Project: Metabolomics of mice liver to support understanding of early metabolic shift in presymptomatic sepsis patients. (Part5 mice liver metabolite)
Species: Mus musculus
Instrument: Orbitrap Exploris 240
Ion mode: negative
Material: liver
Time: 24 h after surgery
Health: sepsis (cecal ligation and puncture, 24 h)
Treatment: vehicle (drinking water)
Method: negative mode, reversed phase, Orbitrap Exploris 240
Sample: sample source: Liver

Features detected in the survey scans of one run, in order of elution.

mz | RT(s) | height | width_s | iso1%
496.790 | 279 | 4.4e4 | 7 | -
185.962 | 279 | 3.7e4 | 4 | -
319.067 | 280 | 7.0e4 | 2 | -
275.918 | 280 | 5.3e4 | 5 | -
223.902 | 281 | 9.6e4 | 25 | -
136.902 | 281 | 3.8e4 | 23 | -
229.902 | 282 | 4.9e4 | 7 | -
231.871 | 282 | 9.7e4 | 26 | -
227.905 | 282 | 6.5e4 | 8 | -
237.934 | 282 | 6.3e4 | 10 | -
157.872 | 283 | 2.3e5 | 10 | -
258.182 | 283 | 1.3e5 | 3 | -
159.869 | 283 | 5.8e4 | 8 | -
482.790 | 283 | 5.7e4 | 21 | -
178.880 | 283 | 5.5e4 | 8 | -
228.960 | 283 | 3.9e4 | 8 | -
256.955 | 284 | 1.2e5 | 21 | -
134.988 | 284 | 8.5e4 | 54 | -
318.798 | 284 | 3.6e4 | 8 | -
292.167 | 284 | 1.8e5 | 3 | 17
249.091 | 284 | 9.2e4 | 2 | -
141.868 | 284 | 4.8e4 | 13 | -
210.950 | 284 | 4.6e4 | 59 | -
164.836 | 285 | 1.7e5 | 8 | -
172.868 | 285 | 1.6e5 | 25 | -
356.000 | 285 | 1.2e5 | 3 | -
366.029 | 285 | 1.1e5 | 3 | -
376.057 | 285 | 9.7e4 | 3 | -
153.900 | 285 | 8.1e4 | 10 | -
357.997 | 285 | 7.2e4 | 3 | -
187.109 | 285 | 6.7e4 | 3 | -
331.060 | 285 | 5.7e4 | 3 | -
163.929 | 285 | 5.0e4 | 10 | -
210.867 | 285 | 3.9e4 | 10 | -
170.871 | 286 | 2.4e5 | 13 | -
128.878 | 286 | 1.6e5 | 13 | -
326.830 | 286 | 1.4e5 | 13 | -
138.907 | 286 | 7.8e4 | 13 | -
193.877 | 286 | 7.7e4 | 10 | -
149.887 | 286 | 7.6e4 | 8 | -
240.855 | 286 | 6.4e4 | 8 | -
258.916 | 286 | 6.2e4 | 13 | -
308.864 | 286 | 5.4e4 | 13 | -
316.801 | 286 | 4.8e4 | 7 | -
92.920 | 286 | 4.7e4 | 13 | -
265.877 | 286 | 3.3e4 | 11 | -
197.890 | 286 | 9.5e4 | 10 | -
301.131 | 287 | 1.2e5 | 4 | 29
536.895 | 288 | 4.6e4 | 3 | -
231.099 | 288 | 4.3e4 | 4 | -
461.910 | 289 | 1.0e5 | 3 | -
436.969 | 289 | 7.8e4 | 3 | -
463.906 | 289 | 5.5e4 | 3 | -
471.938 | 289 | 4.6e4 | 3 | -
129.936 | 289 | 2.2e5 | 11 | -
173.926 | 289 | 1.1e5 | 8 | -
144.923 | 289 | 1.1e5 | 14 | -
286.189 | 289 | 1.0e5 | 4 | -
119.908 | 289 | 8.6e4 | 4 | -
303.913 | 289 | 8.5e4 | 16 | -
85.947 | 289 | 7.9e4 | 7 | -
226.900 | 289 | 5.7e4 | 15 | -
101.934 | 289 | 3.8e4 | 12 | -
498.785 | 289 | 3.7e4 | 29 | -
115.921 | 289 | 3.5e4 | 4 | -
656.715 | 290 | 5.8e4 | 23 | -
267.848 | 290 | 5.0e4 | 24 | -
141.912 | 291 | 4.9e4 | 24 | -
246.965 | 291 | 3.9e4 | 25 | -
293.885 | 291 | 1.1e5 | 14 | -
197.808 | 291 | 1.1e5 | 24 | -
213.873 | 291 | 8.9e4 | 17 | -
153.912 | 291 | 7.6e4 | 25 | -
265.851 | 291 | 7.2e4 | 25 | -
199.805 | 291 | 5.5e4 | 23 | -
285.853 | 291 | 4.7e4 | 14 | -
122.894 | 291 | 4.4e4 | 17 | -
259.816 | 291 | 4.3e4 | 24 | -
277.086 | 291 | 4.0e4 | 4 | -
220.909 | 291 | 3.5e4 | 18 | -
161.850 | 292 | 2.1e5 | 14 | -
129.867 | 292 | 1.3e5 | 14 | -
167.928 | 292 | 9.8e4 | 14 | -
123.878 | 292 | 8.1e4 | 14 | -
189.870 | 292 | 7.6e4 | 14 | -
213.915 | 292 | 6.6e4 | 14 | -
252.916 | 292 | 6.1e4 | 14 | -
240.872 | 292 | 4.6e4 | 16 | -
203.886 | 292 | 3.9e4 | 14 | -
295.882 | 292 | 3.8e4 | 12 | -
169.907 | 292 | 3.8e4 | 14 | -
145.881 | 292 | 3.6e4 | 8 | -
171.879 | 292 | 3.3e4 | 14 | -
163.847 | 293 | 2.1e5 | 14 | -
211.918 | 293 | 1.7e5 | 14 | -
209.834 | 293 | 1.7e5 | 14 | -
219.863 | 293 | 1.6e5 | 14 | -
238.875 | 293 | 1.4e5 | 14 | -
123.902 | 293 | 1.2e5 | 25 | -
187.873 | 293 | 1.1e5 | 14 | -
